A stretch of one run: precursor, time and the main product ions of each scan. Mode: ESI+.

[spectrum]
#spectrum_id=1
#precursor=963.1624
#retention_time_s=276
Ion m/z | norm. int.
:--- | :---
345.077 | 1000
641.401 | 709
187.059 | 525
642.405 | 367
217.032 | 146
439.351 | 141
188.060 | 110
199.021 | 110
169.046 | 93
817.427 | 88
346.080 | 87
185.042 | 76
205.195 | 72
393.362 | 71
191.181 | 71
247.167 | 70
201.165 | 69
217.191 | 66
644.385 | 66
623.389 | 64
206.200 | 59
255.203 | 54
137.131 | 50
833.410 | 50
235.163 | 49
479.349 | 49
820.428 | 47
655.385 | 47
818.429 | 47
104.896 | 46
203.178 | 46
816.396 | 46
624.383 | 45
262.189 | 45
363.085 | 45
555.096 | 45

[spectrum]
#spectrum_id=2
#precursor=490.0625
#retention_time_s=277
Ion m/z | norm. int.
:--- | :---
187.058 | 1000
219.018 | 750
185.011 | 679
309.058 | 643
135.078 | 509
205.203 | 491
121.104 | 482
233.017 | 455
249.130 | 455
203.016 | 447
192.184 | 428
299.277 | 420
171.000 | 411
352.240 | 393
149.122 | 384
189.167 | 384
309.244 | 384
175.153 | 375
350.885 | 375
131.004 | 366
182.999 | 366
429.231 | 366
250.183 | 357
461.338 | 357
109.106 | 348
185.040 | 348
245.029 | 348
392.832 | 348
406.026 | 348
203.181 | 339
217.038 | 339
354.053 | 339
96.105 | 330
319.039 | 330
201.016 | 322
221.026 | 322

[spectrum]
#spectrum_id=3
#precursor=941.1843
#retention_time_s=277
Ion m/z | norm. int.
:--- | :---
439.357 | 1000
147.065 | 729
393.346 | 729
203.178 | 678
129.059 | 610
249.184 | 542
141.014 | 463
187.152 | 463
191.178 | 463
163.062 | 435
411.360 | 418
205.196 | 412
129.009 | 396
159.024 | 390
440.365 | 328
189.164 | 311
111.048 | 305
163.151 | 305
201.162 | 299
193.193 | 294
275.202 | 294
135.113 | 288
217.968 | 288
97.979 | 282
137.138 | 277
145.048 | 277
250.187 | 277
273.101 | 277
184.883 | 271
275.142 | 271
525.154 | 260
195.201 | 254
273.991 | 254
207.063 | 249
800.433 | 249
305.086 | 243

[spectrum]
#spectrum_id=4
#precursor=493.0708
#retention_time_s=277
Ion m/z | norm. int.
:--- | :---
219.025 | 1000
187.060 | 651
345.085 | 594
309.078 | 538
292.063 | 509
137.140 | 500
237.029 | 490
188.994 | 453
201.024 | 453
200.997 | 443
256.988 | 443
163.007 | 434
172.001 | 434
98.981 | 425
143.005 | 415
185.056 | 406
267.156 | 406
107.082 | 396
208.138 | 387
112.999 | 377
233.993 | 377
365.126 | 377
110.970 | 368
319.047 | 368
277.011 | 358
189.169 | 349
293.020 | 349
306.189 | 349
330.177 | 349
279.035 | 340
283.032 | 340
285.189 | 340
150.940 | 330
215.186 | 321
261.104 | 321
185.018 | 311

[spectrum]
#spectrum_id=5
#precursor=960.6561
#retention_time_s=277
Ion m/z | norm. int.
:--- | :---
641.398 | 1000
345.076 | 900
187.057 | 726
642.396 | 352
199.020 | 198
205.197 | 170
185.047 | 146
217.033 | 143
643.406 | 140
331.067 | 134
346.086 | 134
817.414 | 134
397.074 | 131
623.400 | 124
259.173 | 110
203.174 | 105
321.062 | 105
179.187 | 91
204.186 | 91
131.955 | 86
817.921 | 86
187.005 | 83
347.067 | 81
96.901 | 78
188.942 | 78
200.041 | 78
201.016 | 78
345.130 | 78
188.048 | 76
270.998 | 76
607.164 | 76
161.134 | 75
245.222 | 75
191.173 | 73
363.097 | 73
595.174 | 73

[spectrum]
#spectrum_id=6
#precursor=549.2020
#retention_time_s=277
Ion m/z | norm. int.
:--- | :---
203.179 | 1000
133.102 | 877
191.181 | 623
201.156 | 562
145.101 | 438
438.347 | 415
406.804 | 385
159.120 | 369
193.010 | 369
133.968 | 354
202.169 | 354
386.984 | 354
267.211 | 346
295.023 | 331
157.949 | 323
189.169 | 308
161.124 | 300
175.146 | 300
190.175 | 300
418.793 | 300
319.936 | 292
368.072 | 292
147.121 | 285
227.157 | 285
121.102 | 277
234.975 | 277
245.930 | 277
309.073 | 277
204.182 | 269
395.298 | 269
128.014 | 261
358.995 | 261
252.186 | 254
143.081 | 246
108.092 | 231
214.929 | 215

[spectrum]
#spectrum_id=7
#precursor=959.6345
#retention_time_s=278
Ion m/z | norm. int.
:--- | :---
187.053 | 1000
345.077 | 958
641.403 | 906
642.396 | 437
440.358 | 385
623.393 | 338
345.127 | 291
346.083 | 268
205.194 | 239
270.252 | 230
758.721 | 225
331.056 | 221
471.154 | 221
162.999 | 216
205.151 | 207
539.476 | 202
273.939 | 197
676.697 | 197
951.484 | 188
121.098 | 183
583.338 | 183
205.072 | 178
752.725 | 178
297.243 | 169
185.043 | 164
363.175 | 164
203.172 | 160
501.264 | 160
715.375 | 160
842.789 | 160
199.021 | 155
699.379 | 155
783.413 | 155
192.198 | 150
163.076 | 146
343.081 | 146

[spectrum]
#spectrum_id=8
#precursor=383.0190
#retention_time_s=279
Ion m/z | norm. int.
:--- | :---
311.091 | 1000
267.062 | 447
268.076 | 382
282.069 | 317
295.063 | 228
202.886 | 215
308.118 | 211
352.123 | 203
238.060 | 199
351.121 | 199
239.071 | 187
281.050 | 187
166.019 | 179
279.061 | 179
254.052 | 171
310.130 | 171
269.108 | 167
312.094 | 163
277.850 | 154
97.036 | 150
107.968 | 150
225.056 | 150
314.224 | 150
217.965 | 146
251.060 | 146
165.021 | 138
211.095 | 134
265.036 | 134
296.062 | 134
321.080 | 134
263.067 | 130
281.074 | 130
290.094 | 130
294.087 | 122
293.075 | 118
323.123 | 118

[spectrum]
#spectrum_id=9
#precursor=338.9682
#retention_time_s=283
Ion m/z | norm. int.
:--- | :---
238.995 | 1000
149.022 | 685
182.049 | 500
254.017 | 489
288.995 | 489
231.037 | 478
298.871 | 457
131.049 | 446
167.005 | 446
272.032 | 446
321.012 | 446
308.915 | 424
268.182 | 391
256.025 | 380
225.048 | 370
306.001 | 370
173.026 | 359
258.007 | 359
326.894 | 315
132.045 | 283
276.908 | 283
239.176 | 196
200.883 | 163
204.089 | 163
101.949 | 109

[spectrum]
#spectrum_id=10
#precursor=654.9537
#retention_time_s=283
Ion m/z | norm. int.
:--- | :---
339.084 | 1000
340.086 | 214
254.018 | 113
341.088 | 48
238.994 | 36

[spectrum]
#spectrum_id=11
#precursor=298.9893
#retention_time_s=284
Ion m/z | norm. int.
:--- | :---
231.028 | 1000
203.033 | 984
175.040 | 954
188.011 | 789
145.029 | 521
160.017 | 511
187.041 | 337
232.034 | 264
173.026 | 250
143.015 | 211
132.022 | 172
147.045 | 167
233.035 | 140
219.021 | 131
129.038 | 122
161.013 | 122
133.030 | 119
134.926 | 119
164.962 | 119
186.029 | 119
95.000 | 115
172.898 | 112
144.018 | 110
216.045 | 110
215.031 | 108
130.033 | 106
109.025 | 103
174.024 | 103
117.033 | 101
146.884 | 101
189.010 | 101
278.072 | 101
116.025 | 99
199.033 | 99
242.061 | 99
115.066 | 94

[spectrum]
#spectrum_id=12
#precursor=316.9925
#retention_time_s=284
Ion m/z | norm. int.
:--- | :---
231.029 | 1000
175.039 | 693
203.034 | 570
188.011 | 357
218.021 | 272
160.015 | 236
143.013 | 162
233.044 | 160
173.022 | 148
232.032 | 134
145.026 | 132
147.045 | 108
132.020 | 97
201.021 | 81
189.015 | 80
219.026 | 72
216.004 | 69
159.048 | 67
216.044 | 60
204.039 | 57
234.055 | 56
186.029 | 51
117.035 | 47
176.040 | 47
217.010 | 47
161.020 | 43
215.033 | 43
139.053 | 42
230.024 | 41
214.801 | 39
115.849 | 38
203.087 | 38
123.015 | 37
143.141 | 37
242.061 | 37
107.037 | 34

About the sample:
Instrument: maXis
Method: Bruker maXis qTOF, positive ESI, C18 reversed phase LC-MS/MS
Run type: standard
Material: natural product library compound MLS001141399
Study: NIH Natural Products Library
